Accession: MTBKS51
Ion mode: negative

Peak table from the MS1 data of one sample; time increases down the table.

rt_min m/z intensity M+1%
1.32 113.029 1.1e1 -
1.32 151.885 8.1e0 -
1.33 254.080 3.6e1 -
1.33 862.157 1.1e1 -
1.34 638.070 1.4e1 -
1.34 493.953 5.9e1 -
1.34 338.075 3.1e1 -
1.34 546.862 1.6e1 -
1.36 428.954 3.1e1 -
1.36 554.911 1.9e1 -
1.37 362.019 4.5e1 -
1.37 436.042 3.5e1 -
1.37 1421.165 1.3e1 -
1.37 564.009 1.2e1 -
1.37 855.933 1.0e1 -
1.38 167.020 4.5e1 -
1.38 1152.010 4.1e1 -
1.38 179.992 1.2e1 -
1.38 780.978 1.2e1 -
1.39 248.844 3.2e1 -
1.39 116.018 2.5e1 -
1.39 540.901 2.1e1 -
1.39 1115.021 1.4e1 -
1.39 186.858 1.2e1 -
1.40 458.966 4.0e1 -
1.40 772.978 2.2e1 -
1.40 290.979 1.9e1 -
1.40 767.968 1.1e1 -
1.40 770.986 3.2e1 -
1.40 740.033 3.0e1 -
1.40 195.035 2.5e1 -
1.41 741.031 7.0e1 -
1.41 815.985 4.2e1 -
1.41 1100.043 2.5e1 -
1.41 452.952 1.7e1 -
1.41 477.984 1.2e1 -
1.41 1436.051 7.1e0 -
1.42 1056.127 1.6e1 -
1.42 785.024 7.1e0 -
1.43 637.112 4.5e1 -
